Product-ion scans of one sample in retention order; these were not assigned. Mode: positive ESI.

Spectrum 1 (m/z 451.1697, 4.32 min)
84.0858: 114, 86.0991: 98, 110.0747: 301, 120.0851: 120, 156.0810: 361, 288.1988: 140, 306.2098: 96, 324.1478: 155, 351.1859: 155, 369.0669: 1000, 369.2004: 140, 370.0695: 198, 375.2021: 117, 376.2047: 438, 377.2041: 154, 387.0768: 917, 388.0821: 300, 404.2888: 114, 435.2867: 209, 437.3010: 124, 448.2293: 391, 449.2256: 168

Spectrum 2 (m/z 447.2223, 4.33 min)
110.0745: 38, 120.0827: 35, 133.1075: 34, 145.1043: 40, 180.1053: 34, 317.1618: 37, 317.1996: 74, 324.1535: 41, 351.1895: 29, 369.0646: 173, 375.2014: 948, 376.2063: 191, 387.0757: 227, 389.2196: 49, 445.2562: 32, 447.2218: 1000

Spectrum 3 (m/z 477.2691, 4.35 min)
247.0890: 26, 351.1868: 59, 369.1964: 42, 405.2478: 798, 406.2520: 175, 407.2546: 26, 477.2688: 1000

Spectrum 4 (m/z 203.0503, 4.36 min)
91.0591: 136, 97.9727: 82, 103.0594: 121, 107.0512: 75, 115.9824: 62, 131.0502: 60, 138.0375: 55, 147.0467: 97, 150.0363: 202, 155.0302: 64, 155.0858: 60, 158.0349: 67, 159.0418: 121, 160.9938: 72, 164.0344: 1000, 166.0507: 56, 173.0394: 536, 179.0066: 55, 181.0704: 64, 182.0455: 259, 197.0151: 236, 197.0628: 71

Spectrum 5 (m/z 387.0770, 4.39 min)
86.1011: 547, 110.0777: 460, 120.0840: 283, 130.0918: 359, 131.0889: 348, 135.1190: 380, 137.0620: 420, 137.1026: 482, 145.1048: 648, 147.1183: 315, 156.0830: 293, 159.1195: 457, 180.1049: 503, 228.0493: 547, 317.1680: 301, 317.1979: 1000, 323.0933: 297, 369.0666: 717, 385.0419: 503, 385.1715: 337, 387.0798: 424

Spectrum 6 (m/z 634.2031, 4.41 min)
506.2011: 33, 518.2288: 38, 522.2525: 40, 534.2200: 83, 536.2366: 1000, 537.2401: 339, 538.2376: 100, 554.2482: 123, 555.2498: 40

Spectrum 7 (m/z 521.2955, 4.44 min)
120.0841: 21, 148.0078: 20, 378.1595: 17, 449.2747: 512, 450.2770: 137, 451.2850: 21, 519.2886: 28, 519.3311: 25, 519.3808: 16, 521.2956: 1000

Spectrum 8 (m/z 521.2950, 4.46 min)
84.0843: 19, 86.1000: 19, 120.0867: 44, 130.0916: 20, 147.1191: 23, 148.0078: 20, 177.0600: 18, 180.1061: 21, 255.1769: 19, 301.1588: 29, 343.1689: 26, 351.1864: 21, 369.1981: 26, 378.1562: 23, 391.2317: 19, 449.2744: 513, 450.2786: 90, 451.2825: 30, 519.2495: 23, 519.3037: 62, 519.3828: 62, 521.2964: 1000

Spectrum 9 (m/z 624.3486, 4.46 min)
299.1422: 80, 301.1582: 51, 343.1690: 102, 344.1750: 81, 359.1628: 33, 373.1786: 379, 374.1826: 96, 394.2157: 32, 464.2193: 131, 465.2272: 132, 466.2361: 1000, 467.2416: 476, 468.2503: 394, 469.2539: 93, 498.2599: 42, 499.2689: 103, 589.3060: 59, 590.3091: 38, 591.3203: 342, 592.3240: 122, 593.3306: 102, 622.0295: 49

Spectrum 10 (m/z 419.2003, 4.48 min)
110.0765: 93, 120.0850: 101, 131.0892: 75, 191.0635: 230, 209.0731: 229, 231.0937: 69, 247.0879: 81, 249.1031: 299, 267.1197: 107, 273.1709: 497, 284.0716: 85, 289.1357: 253, 295.1464: 130, 307.1453: 334, 345.1925: 1000, 346.1934: 92, 347.1764: 543, 348.1815: 84, 416.3401: 80, 417.2116: 467, 417.3412: 128, 419.2012: 707

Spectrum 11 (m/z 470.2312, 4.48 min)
110.0749: 41, 156.0803: 71, 180.1054: 47, 261.1257: 99, 344.1781: 35, 345.1475: 1000, 346.1508: 257, 347.1552: 44, 351.1882: 72, 367.1805: 47, 369.1972: 34, 468.3098: 107

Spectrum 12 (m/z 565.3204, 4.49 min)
86.1014: 35, 120.0851: 43, 229.1599: 35, 259.1667: 126, 311.1778: 85, 411.2237: 45, 425.1994: 36, 429.2300: 26, 443.2094: 73, 447.2472: 29, 471.3123: 26, 493.3008: 388, 494.3050: 107, 495.3074: 23, 523.1711: 26, 527.2010: 26, 536.2335: 37, 541.1788: 38, 545.2103: 23, 562.3436: 23, 563.3538: 129, 565.3212: 1000

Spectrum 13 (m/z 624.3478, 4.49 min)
299.1412: 118, 301.1573: 59, 343.1669: 67, 344.1762: 97, 373.1787: 742, 374.1824: 155, 421.2415: 52, 464.2202: 272, 465.2273: 244, 466.2355: 1000, 467.2408: 419, 468.2496: 390, 469.2560: 95, 496.2443: 79, 498.2636: 75, 499.2701: 145, 589.3054: 158, 590.3089: 75, 591.3198: 305, 592.3212: 122, 593.3326: 144, 622.0312: 87

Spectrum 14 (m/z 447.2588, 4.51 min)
110.0749: 39, 124.0789: 66, 134.0304: 47, 140.1108: 82, 375.2384: 1000, 376.2427: 211, 445.2594: 35, 447.2584: 972

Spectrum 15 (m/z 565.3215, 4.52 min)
120.0844: 33, 137.0645: 52, 177.0588: 32, 213.1650: 47, 229.1575: 79, 259.1098: 48, 259.1676: 138, 260.1723: 52, 311.1784: 57, 411.2194: 56, 425.2091: 62, 429.2313: 39, 443.2143: 86, 447.2466: 34, 493.3021: 260, 494.3025: 75, 523.1732: 32, 536.2365: 39, 541.1797: 66, 562.3332: 38, 563.3517: 228, 565.3231: 1000

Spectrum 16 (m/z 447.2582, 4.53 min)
110.0753: 36, 124.0792: 54, 140.1108: 50, 375.2381: 1000, 376.2410: 211, 447.2586: 934

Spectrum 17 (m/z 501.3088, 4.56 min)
86.1001: 93, 98.1005: 349, 110.0746: 43, 116.0743: 208, 120.0848: 35, 126.0264: 75, 132.0850: 159, 134.0997: 133, 208.0667: 47, 217.1731: 597, 218.1769: 125, 229.1591: 79, 245.1680: 1000, 246.1704: 166, 273.1635: 499, 274.1676: 107, 319.2445: 41, 337.2555: 53, 345.1472: 65, 462.2681: 53, 498.3252: 44, 499.3211: 34

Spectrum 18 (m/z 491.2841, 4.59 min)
120.0844: 25, 233.1670: 32, 351.1873: 59, 369.1984: 65, 419.2632: 826, 420.2680: 183, 489.3170: 38, 491.2843: 1000

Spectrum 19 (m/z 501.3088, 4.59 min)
86.1003: 118, 98.1004: 276, 116.0740: 224, 126.0250: 90, 132.0849: 120, 134.1002: 182, 159.1203: 54, 199.1516: 51, 208.0679: 66, 217.1738: 634, 218.1774: 129, 229.1590: 113, 245.1681: 1000, 246.1723: 167, 273.1642: 574, 274.1662: 123, 337.2543: 70, 345.1462: 66, 462.2686: 110, 463.2706: 56, 498.3227: 77, 499.3154: 53

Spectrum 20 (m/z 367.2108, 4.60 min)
86.1010: 40, 105.0738: 43, 119.0901: 78, 120.0855: 62, 123.0482: 36, 126.0252: 60, 137.0620: 64, 147.1213: 53, 149.0641: 33, 159.1222: 34, 161.1352: 31, 177.0950: 52, 180.1065: 64, 229.1302: 34, 263.0858: 113, 347.1931: 38, 349.1991: 35, 350.2101: 32, 351.1776: 57, 365.1964: 104, 365.2314: 46, 367.2120: 1000

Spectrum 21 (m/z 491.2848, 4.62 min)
351.1867: 52, 367.1313: 47, 368.1378: 39, 369.1986: 38, 419.2638: 790, 420.2667: 172, 489.3200: 28, 491.2843: 1000

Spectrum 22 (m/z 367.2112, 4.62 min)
95.0551: 45, 95.0887: 50, 105.0724: 45, 119.0886: 74, 124.0798: 48, 133.0929: 52, 145.1026: 64, 159.1229: 45, 166.0886: 44, 173.1351: 49, 177.1681: 45, 180.1051: 56, 186.0961: 44, 210.1535: 92, 211.1539: 44, 263.0829: 85, 349.1998: 48, 351.1781: 56, 365.1971: 149, 367.2120: 1000

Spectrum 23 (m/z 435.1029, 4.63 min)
110.0759: 40, 119.0899: 44, 121.1050: 41, 124.0430: 70, 133.1024: 39, 147.1195: 64, 149.1360: 44, 159.1203: 55, 164.0736: 39, 188.0371: 39, 216.1083: 37, 228.0512: 1000, 229.0589: 982, 230.0625: 197, 231.0564: 55, 247.0911: 45, 351.1859: 72, 361.2216: 115, 414.2408: 35, 417.0897: 41, 433.2531: 81, 435.1042: 135

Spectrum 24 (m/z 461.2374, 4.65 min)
84.0855: 45, 95.0899: 39, 120.0853: 37, 133.1056: 38, 137.0658: 52, 144.1052: 102, 177.0578: 51, 180.1075: 42, 225.1636: 37, 267.1664: 39, 271.1229: 40, 331.1705: 38, 331.2101: 150, 353.2022: 77, 389.2164: 1000, 390.2211: 216, 391.2285: 46, 403.2292: 115, 458.3387: 46, 459.1766: 41, 459.2794: 80, 461.2379: 964

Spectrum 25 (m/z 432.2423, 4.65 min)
107.0905: 143, 109.1058: 120, 145.1046: 185, 146.0295: 130, 147.1222: 120, 160.0441: 126, 170.1043: 169, 187.1483: 114, 216.1092: 393, 228.0515: 1000, 229.0584: 875, 230.0635: 157, 242.1260: 135, 244.1019: 121, 293.2130: 116, 300.1285: 186, 349.1680: 182, 351.1877: 146, 361.2202: 206, 369.1970: 218, 414.2325: 213, 432.2366: 131

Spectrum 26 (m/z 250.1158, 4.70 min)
134.0499: 376, 150.0033: 34, 152.0602: 49, 165.0261: 169, 167.0306: 37, 182.0532: 1000, 183.0551: 60, 194.0524: 69

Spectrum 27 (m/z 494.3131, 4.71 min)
134.0629: 209, 136.0797: 222, 165.0594: 240, 174.0963: 184, 192.1051: 156, 245.1569: 660, 258.1891: 574, 277.2205: 201, 287.1674: 1000, 288.1686: 180, 304.1948: 381, 305.1930: 211, 312.1977: 885, 313.1847: 347, 330.2095: 513, 349.1726: 188, 376.2145: 225, 395.2616: 224, 419.2658: 589, 420.2685: 199, 491.2839: 768, 492.2861: 419

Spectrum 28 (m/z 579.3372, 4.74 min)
86.1000: 11, 142.9430: 11, 148.0084: 20, 180.1055: 12, 187.1145: 9, 449.2743: 9, 457.2249: 12, 458.2318: 10, 462.2656: 13, 497.2944: 13, 498.2937: 9, 507.3170: 305, 508.3183: 87, 509.3257: 14, 576.2849: 10, 576.3318: 12, 577.3344: 49, 579.3383: 1000

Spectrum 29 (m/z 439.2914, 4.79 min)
59.0555: 46, 85.0327: 397, 103.0801: 236, 117.0741: 45, 117.0938: 47, 123.0479: 807, 124.0519: 55, 131.0737: 1000, 132.0780: 57, 137.0633: 59, 144.1052: 125, 149.0643: 48, 149.0974: 52, 163.0799: 112, 231.1159: 100, 249.1900: 228, 277.1818: 632, 278.1851: 141, 379.2142: 172, 437.2257: 58, 437.2522: 83, 439.2896: 259

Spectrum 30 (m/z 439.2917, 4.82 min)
59.0568: 54, 85.0327: 341, 85.0723: 41, 103.0789: 254, 117.0954: 75, 123.0479: 562, 131.0736: 1000, 132.0784: 70, 137.0620: 158, 144.1040: 57, 157.1016: 42, 163.0789: 52, 189.1156: 49, 243.2138: 40, 249.1888: 103, 250.1449: 40, 277.1827: 399, 278.1848: 86, 379.2142: 100, 419.2482: 49, 437.2578: 90, 439.2873: 161

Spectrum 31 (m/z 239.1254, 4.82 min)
105.0426: 128, 112.9944: 162, 114.0472: 170, 115.0101: 218, 125.0580: 188, 131.0055: 126, 133.0199: 398, 133.0553: 68, 134.0639: 462, 145.0740: 201, 149.0159: 174, 151.0319: 370, 153.0699: 85, 154.0793: 1000, 169.0397: 78, 173.0529: 111, 174.0944: 947, 191.0627: 292, 192.0681: 77, 203.1147: 441, 209.0718: 342, 231.0939: 78

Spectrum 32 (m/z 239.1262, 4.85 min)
104.0363: 65, 105.0451: 105, 112.9966: 81, 114.0484: 71, 115.0096: 185, 116.0532: 67, 125.0582: 216, 131.0066: 129, 133.0209: 284, 134.0629: 321, 145.0749: 87, 149.0166: 66, 151.0308: 215, 153.0679: 84, 154.0795: 1000, 160.0635: 84, 163.0842: 85, 174.0944: 809, 189.0457: 77, 191.0625: 365, 203.1167: 310, 209.0750: 240

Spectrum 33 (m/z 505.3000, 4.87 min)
355.2652: 49, 433.2795: 639, 434.2831: 167, 435.2864: 21, 505.2998: 1000

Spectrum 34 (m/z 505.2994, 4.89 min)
355.2646: 38, 433.2782: 572, 434.2828: 150, 435.2847: 20, 503.2947: 21, 503.3350: 19, 505.3001: 1000

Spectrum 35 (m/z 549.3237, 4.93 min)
381.3175: 25, 399.3297: 12, 430.3024: 11, 455.3143: 27, 477.3037: 362, 478.3081: 100, 479.3102: 17, 546.3397: 13, 547.3594: 86, 549.3259: 1000

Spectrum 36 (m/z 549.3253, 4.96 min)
159.1205: 10, 355.2651: 28, 381.3152: 23, 399.3306: 11, 409.1823: 15, 419.2613: 9, 427.1916: 22, 445.2046: 30, 455.3177: 14, 463.2133: 24, 465.2451: 9, 473.3301: 11, 477.2176: 10, 477.3046: 302, 478.3089: 91, 479.3075: 12, 491.3189: 16, 529.3075: 9, 529.3410: 11, 546.3447: 18, 547.3590: 121, 549.3259: 1000

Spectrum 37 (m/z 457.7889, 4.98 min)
121.1059: 41, 131.0736: 31, 149.1009: 104, 159.1188: 45, 161.1360: 35, 355.2645: 75, 387.2409: 40, 389.2531: 1000, 390.2563: 94, 429.2349: 32, 431.2642: 41, 447.2456: 55

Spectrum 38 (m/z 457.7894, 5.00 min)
121.1052: 40, 131.0738: 32, 145.1049: 38, 147.1209: 48, 149.0997: 107, 159.1216: 69, 173.1365: 31, 189.1297: 34, 351.1784: 30, 355.2660: 57, 389.2535: 1000, 390.2575: 97, 413.2583: 32, 429.2337: 40, 431.2672: 70, 432.2677: 31, 445.2078: 34, 447.2460: 62, 448.2482: 38

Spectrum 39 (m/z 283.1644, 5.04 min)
81.0743: 112, 93.0735: 112, 95.0892: 111, 105.0735: 154, 107.0897: 126, 119.0898: 168, 133.1053: 143, 145.1053: 161, 147.1204: 177, 159.1208: 214, 187.1100: 250, 196.1125: 114, 197.1106: 179, 200.1184: 280, 203.0623: 123, 203.1052: 130, 206.1183: 601, 215.1233: 779, 224.1282: 1000, 233.1335: 329, 269.1098: 207, 271.1259: 149

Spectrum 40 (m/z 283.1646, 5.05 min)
95.0896: 101, 105.0741: 162, 107.0898: 145, 119.0891: 129, 133.1048: 89, 145.1040: 122, 147.1212: 112, 159.1222: 180, 161.1371: 113, 178.1004: 99, 187.1091: 123, 196.1146: 172, 197.1098: 151, 200.1184: 259, 205.1185: 89, 206.1179: 472, 209.1234: 146, 215.1233: 629, 224.1286: 1000, 233.1331: 296, 269.1083: 130, 271.1244: 150

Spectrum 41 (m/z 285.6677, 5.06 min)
95.0894: 101, 105.0737: 158, 119.0903: 84, 133.1050: 112, 145.1050: 109, 147.1206: 107, 159.1208: 182, 161.1359: 96, 187.1100: 144, 191.1080: 97, 196.1139: 106, 197.1113: 116, 200.1174: 224, 203.0622: 84, 203.1061: 90, 206.1180: 443, 209.1241: 104, 215.1230: 746, 224.1282: 1000, 233.1334: 250, 269.1086: 130, 271.1242: 101

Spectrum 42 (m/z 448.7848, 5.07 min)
121.1039: 98, 131.0886: 74, 133.1062: 99, 135.1201: 120, 145.1058: 134, 147.1203: 123, 149.1363: 91, 159.1212: 162, 161.1373: 105, 173.1363: 83, 199.1509: 74, 255.2110: 85, 271.2099: 82, 355.2653: 399, 356.2697: 154, 411.2195: 130, 429.2328: 395, 430.2412: 122, 445.2270: 86, 446.2366: 97, 446.3976: 125, 447.2430: 1000

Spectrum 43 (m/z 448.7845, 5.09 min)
107.0894: 144, 109.1055: 163, 133.1048: 170, 142.1262: 116, 145.1054: 129, 147.1206: 250, 149.1366: 107, 159.1209: 307, 161.1369: 173, 199.1525: 134, 213.1657: 103, 253.1969: 98, 255.2135: 183, 271.2075: 102, 355.2642: 498, 411.2224: 180, 413.3059: 105, 429.2328: 351, 430.2375: 148, 445.2281: 93, 446.2323: 95, 447.2440: 1000

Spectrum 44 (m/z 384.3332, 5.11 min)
72.0852: 191, 81.0750: 72, 91.0577: 53, 93.0739: 37, 95.0893: 67, 107.0898: 40, 109.1055: 36, 119.0892: 48, 121.1054: 55, 131.0916: 35, 133.1062: 57, 135.1204: 38, 149.1362: 44, 161.1363: 39, 175.1509: 36, 231.2139: 67, 330.2821: 85, 348.2936: 1000, 349.2952: 307, 350.2999: 44, 365.3188: 506, 366.3227: 122

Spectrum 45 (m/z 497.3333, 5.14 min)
103.0791: 198, 126.0251: 54, 131.0739: 1000, 132.0785: 100, 133.1062: 72, 145.1047: 49, 147.1216: 57, 149.1007: 292, 159.1220: 74, 189.1284: 164, 199.1516: 59, 203.1458: 59, 355.2638: 84, 429.2377: 48, 431.2800: 46, 435.2509: 50, 447.2426: 108, 448.2481: 85, 462.2686: 72, 465.2549: 53, 495.3012: 74, 497.3305: 65

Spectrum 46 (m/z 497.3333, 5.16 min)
103.0795: 258, 117.0946: 77, 121.1065: 48, 126.0256: 45, 131.0744: 1000, 132.0772: 111, 135.1203: 85, 149.0997: 213, 159.1213: 103, 161.1367: 59, 189.1290: 88, 199.1512: 43, 337.2589: 90, 355.2612: 69, 435.2509: 62, 447.2430: 88, 448.2457: 74, 462.2696: 72, 465.2563: 68, 466.2562: 58, 466.3245: 47, 495.2878: 80

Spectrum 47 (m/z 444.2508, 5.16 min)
94.0698: 41, 120.0853: 46, 122.0639: 200, 124.0801: 124, 138.0953: 1000, 139.0988: 120, 140.1113: 213, 159.1192: 35, 207.1529: 161, 235.1467: 76, 251.1784: 511, 252.1825: 91, 253.1917: 47, 279.1729: 95, 317.1900: 32, 355.2664: 39, 429.2325: 54, 444.2525: 199

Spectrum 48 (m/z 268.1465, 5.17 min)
95.0891: 143, 112.9952: 132, 115.0103: 127, 125.0599: 134, 133.0196: 248, 133.0573: 102, 133.1026: 102, 134.0633: 380, 149.0156: 109, 149.0995: 142, 151.0306: 218, 153.0725: 117, 154.0800: 862, 159.1198: 105, 160.0630: 117, 174.0943: 1000, 191.0634: 418, 203.1146: 792, 209.0751: 191, 229.0786: 94, 232.1365: 165, 249.1037: 231

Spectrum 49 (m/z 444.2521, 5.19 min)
94.0685: 30, 120.0856: 52, 122.0635: 219, 122.1007: 32, 124.0795: 145, 138.0954: 1000, 139.0970: 102, 140.1106: 215, 147.1196: 33, 159.1203: 38, 161.1372: 38, 166.0916: 47, 207.1531: 180, 233.1682: 33, 235.1474: 70, 251.1790: 398, 252.1829: 116, 253.1944: 54, 279.1746: 73, 355.2654: 33, 429.2372: 45, 444.2526: 167

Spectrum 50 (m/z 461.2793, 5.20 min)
93.0746: 30, 109.1062: 38, 130.0874: 31, 131.0880: 30, 133.1055: 42, 145.1060: 47, 147.1201: 31, 149.0980: 31, 159.1217: 41, 208.0995: 35, 274.1468: 132, 335.1898: 37, 337.1802: 217, 338.1857: 62, 353.1991: 74, 389.2536: 1000, 390.2546: 197, 393.2411: 63, 447.2452: 34, 458.3539: 38, 459.2812: 47, 461.2752: 875

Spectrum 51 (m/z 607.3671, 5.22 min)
148.0817: 11, 166.0906: 32, 180.1052: 19, 231.1533: 9, 271.1482: 17, 289.1563: 33, 301.1563: 19, 347.1606: 13, 355.2607: 9, 467.2490: 17, 480.2580: 8, 484.2502: 8, 485.2570: 35, 486.2610: 18, 535.3480: 186, 536.3501: 57, 565.2181: 17, 583.2263: 12, 605.3010: 9, 605.3483: 21, 605.4062: 12, 607.3671: 1000

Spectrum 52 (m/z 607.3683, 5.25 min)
120.0851: 12, 148.0761: 11, 166.0904: 22, 168.1063: 10, 271.1478: 10, 273.1242: 11, 289.1565: 47, 290.1618: 10, 299.1403: 12, 301.1556: 25, 467.2492: 16, 471.2801: 10, 480.2411: 12, 485.2579: 58, 486.2613: 17, 535.3469: 167, 536.3508: 68, 549.3646: 11, 565.2177: 18, 605.3184: 14, 605.3962: 11, 607.3675: 1000

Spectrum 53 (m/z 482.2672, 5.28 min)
86.1007: 109, 120.0849: 58, 132.0856: 53, 158.0999: 243, 159.1028: 46, 160.0801: 111, 160.1163: 50, 169.1376: 131, 176.1109: 667, 177.1139: 99, 188.1470: 282, 245.1682: 157, 273.1638: 41, 279.1744: 81, 289.1945: 529, 290.1979: 150, 317.1833: 222, 318.1871: 45, 335.1920: 1000, 336.1965: 149, 353.2020: 814, 354.2065: 121

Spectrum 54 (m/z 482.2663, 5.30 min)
86.1007: 129, 132.0847: 44, 158.0998: 186, 160.0799: 99, 160.1155: 35, 166.0896: 37, 169.1371: 134, 176.1105: 588, 177.1124: 97, 188.1472: 240, 189.1513: 42, 241.1583: 39, 245.1681: 122, 279.1742: 82, 289.1943: 581, 290.1977: 101, 317.1827: 206, 318.1889: 40, 335.1921: 1000, 336.1946: 133, 353.2025: 706, 354.2065: 135

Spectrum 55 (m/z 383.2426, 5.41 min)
72.0855: 147, 109.1056: 67, 135.0849: 116, 149.1004: 87, 151.0795: 279, 163.0792: 274, 163.1154: 76, 247.2096: 89, 257.1938: 85, 275.2038: 187, 292.2313: 127, 346.2755: 428, 347.2814: 94, 348.2891: 89, 350.3081: 776, 351.3104: 160, 363.3041: 440, 364.3074: 99, 367.3356: 402, 368.3369: 71, 381.3164: 82, 383.2437: 1000

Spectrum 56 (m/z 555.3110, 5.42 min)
85.0332: 160, 93.0742: 39, 103.0792: 71, 122.0313: 55, 130.0902: 113, 131.0741: 368, 133.1047: 51, 144.1053: 121, 147.1213: 50, 164.0410: 47, 183.0697: 62, 189.1678: 59, 203.1834: 89, 277.0924: 122, 333.2078: 133, 334.2151: 55, 378.2676: 48, 454.3016: 67, 455.3152: 126, 553.2567: 56, 553.3210: 40, 555.3123: 1000

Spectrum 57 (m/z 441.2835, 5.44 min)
105.0746: 44, 109.1049: 58, 138.0962: 48, 149.0997: 114, 157.1056: 42, 159.1202: 57, 189.1290: 44, 199.1504: 42, 251.1825: 42, 301.1541: 59, 317.1809: 177, 333.1750: 59, 335.1912: 1000, 336.1949: 169, 337.1892: 37, 353.2031: 711, 354.2086: 106, 355.2114: 51, 355.2677: 40, 399.2068: 49, 439.2673: 46, 441.2832: 877

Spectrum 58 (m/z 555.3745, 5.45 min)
85.0324: 133, 103.0793: 219, 117.0938: 75, 120.0846: 85, 130.0895: 114, 131.0738: 1000, 133.1041: 67, 144.1045: 131, 164.0394: 72, 166.0906: 82, 175.1370: 62, 183.0686: 69, 189.1687: 67, 243.1526: 65, 277.0931: 170, 333.2109: 121, 455.3143: 270, 456.3194: 100, 457.3262: 78, 523.3521: 91, 553.2603: 71, 553.3341: 67

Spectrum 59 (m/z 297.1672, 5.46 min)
95.0901: 75, 105.0752: 64, 123.0473: 1000, 124.0507: 130, 125.0567: 97, 134.0647: 159, 137.0622: 89, 145.0748: 108, 149.0641: 76, 151.0315: 92, 153.0714: 151, 154.0785: 381, 163.0809: 78, 174.0943: 590, 181.0831: 67, 191.0632: 98, 203.1154: 625, 209.0744: 141, 232.1375: 210, 249.1026: 146, 261.1571: 81, 280.2716: 78

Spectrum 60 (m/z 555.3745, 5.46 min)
85.0322: 47, 103.0783: 177, 117.0955: 90, 120.0854: 37, 131.0739: 1000, 132.0769: 114, 133.0776: 32, 166.0900: 41, 189.1174: 32, 203.1842: 31, 231.1775: 44, 274.1130: 33, 277.0918: 116, 333.2061: 74, 455.3129: 256, 456.3173: 70, 457.3261: 39, 511.3371: 31, 523.3608: 54, 553.2596: 52

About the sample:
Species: Mus musculus
Instrument: impact
Preparation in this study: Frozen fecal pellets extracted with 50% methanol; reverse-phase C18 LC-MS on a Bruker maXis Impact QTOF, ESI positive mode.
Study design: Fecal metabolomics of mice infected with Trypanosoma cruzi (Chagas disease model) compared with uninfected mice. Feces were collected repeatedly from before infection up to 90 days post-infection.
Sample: treatment: Trypanosoma cruzi infection (CL+Luc); extract: 50% methanol; method: LC-MS C18 positive ESI, maXis Impact; time: day 17 post-infection; infection phase: post; material: feces; latitude and longitude as deposited: 32.84 N, 117.26 W; health: Chagas disease (infected)
Tags: Chagas, fecal, Trypanosoma cruzi
Repository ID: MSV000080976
